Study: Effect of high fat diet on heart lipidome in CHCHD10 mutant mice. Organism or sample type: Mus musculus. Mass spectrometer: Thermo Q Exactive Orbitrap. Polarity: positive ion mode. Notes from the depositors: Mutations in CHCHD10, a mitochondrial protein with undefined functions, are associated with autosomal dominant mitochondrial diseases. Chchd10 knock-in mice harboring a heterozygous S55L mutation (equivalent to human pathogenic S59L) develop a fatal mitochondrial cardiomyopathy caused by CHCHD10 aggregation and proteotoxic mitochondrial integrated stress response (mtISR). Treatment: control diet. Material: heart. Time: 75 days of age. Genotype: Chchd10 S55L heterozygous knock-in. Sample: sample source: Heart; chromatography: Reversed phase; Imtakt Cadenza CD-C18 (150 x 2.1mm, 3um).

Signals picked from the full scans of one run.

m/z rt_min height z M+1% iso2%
833.6232 21.41 3.3e5 - - -
798.6338 21.43 7.6e5 1 57 -
535.5075 21.43 3.8e5 - - -
701.4846 21.43 3.6e5 - - -
610.5767 21.43 3.4e5 - - -
746.3246 21.43 3.3e5 - - -
927.7259 21.43 2.6e5 - - -
728.5038 21.45 1.2e6 1 41 -
702.4879 21.45 1.0e6 1 46 -
711.5140 21.45 6.6e5 1 48 -
738.6227 21.45 4.5e5 1 55 -
675.4682 21.45 3.1e5 - - -
778.5730 21.45 2.7e5 - - -
680.6180 21.47 1.0e6 1 43 -
591.5813 21.47 2.6e5 - - -
365.3045 21.49 7.8e5 - - -
712.6081 21.49 4.8e5 1 64 -
1071.3274 21.49 3.2e5 1 77 -
1070.3276 21.49 2.8e5 - - -
746.6069 21.51 2.0e6 1 63 23
644.5582 21.51 1.1e6 1 28 -
649.5153 21.51 3.5e5 - - -
854.6977 21.51 3.1e5 - - -
754.5196 21.51 2.7e5 - - -
1185.0686 21.51 2.5e5 1 84 -
647.5588 21.53 1.3e6 1 50 -
974.7488 21.53 1.2e6 1 70 33
746.6413 21.53 1.0e6 1 53 16
810.6367 21.53 9.0e5 1 60 -
996.7299 21.53 8.2e5 1 68 33
686.5204 21.53 7.8e5 1 39 -
367.3202 21.53 7.2e5 - - -
772.6564 21.53 4.4e5 - - -
834.6363 21.53 3.8e5 - - -
632.5375 21.55 2.4e6 1 44 14
695.7011 21.55 2.4e6 1 45 11
681.6853 21.55 1.8e6 1 48 16
578.6590 21.55 1.7e6 1 49 -
733.7168 21.55 1.4e6 1 53 -
638.6155 21.55 1.3e6 1 40 19
558.5606 21.55 1.1e6 1 39 -
1188.1557 21.55 1.0e6 1 108 32
652.6348 21.55 7.8e5 1 41 -
552.5711 21.55 7.1e5 1 58 -
704.6649 21.55 6.9e5 1 41 -
667.6678 21.55 4.3e5 1 58 -
731.5775 21.55 3.6e5 - - -
264.2680 21.55 3.3e5 - - -
610.5920 21.55 3.2e5 - - -
812.6964 21.55 2.6e5 - - -
684.5692 21.56 1.9e6 1 51 -
747.7324 21.56 1.6e6 1 68 17
690.6489 21.56 8.4e5 1 52 -
622.5763 21.56 6.8e5 1 45 -
719.7014 21.56 4.2e5 1 41 -
706.6331 21.56 3.1e5 - - -
694.6336 21.56 3.0e5 - - -
878.7423 21.56 2.6e5 - - -
579.5346 21.58 1.9e6 1 45 -
561.5237 21.58 1.1e6 1 47 -
726.6235 21.58 1.1e6 1 47 16
606.5533 21.58 8.1e5 1 28 -
596.5610 21.58 4.9e5 1 50 -
1193.7949 21.58 3.7e5 1 74 -
626.6070 21.58 3.0e5 - - -
921.7125 21.58 2.9e5 - - -
882.6932 21.58 2.8e5 1 77 -
263.2365 21.58 2.8e5 - - -
758.6043 21.60 3.5e6 1 55 -
752.6387 21.60 1.3e6 1 49 -
579.5830 21.60 1.2e6 1 28 -
601.5167 21.60 1.1e6 1 44 -
714.6034 21.60 9.9e5 1 40 -
840.6435 21.60 7.6e5 1 55 -
1052.7877 21.60 7.0e5 1 73 -
786.6791 21.60 4.3e5 - - -
863.6957 21.60 2.9e5 1 76 -
482.4047 21.60 2.7e5 - - -
262.2524 21.60 2.4e5 - - -
453.3569 21.60 2.4e5 - - -
732.5889 21.62 2.5e6 1 43 -
841.7146 21.62 2.4e6 1 62 20
658.5526 21.62 1.9e6 1 44 18
721.7170 21.62 1.7e6 1 53 15
707.7017 21.62 1.4e6 1 39 -
866.6596 21.62 8.9e5 - - -
754.5712 21.62 6.3e5 - - -
781.5906 21.62 6.0e5 - - -
693.6856 21.62 5.2e5 - - -
584.5762 21.62 5.0e5 1 45 -
719.5592 21.62 3.4e5 1 72 -
680.7014 21.62 3.2e5 - - -
757.5940 21.62 3.1e5 - - -
727.5563 21.62 2.7e5 - - -
894.6932 21.64 3.0e6 1 58 -
664.6323 21.64 1.2e6 1 51 -
830.7067 21.64 1.0e6 1 62 -
852.6870 21.64 7.6e5 - - -
678.6504 21.64 7.3e5 1 34 -
774.6359 21.64 5.0e5 1 67 -
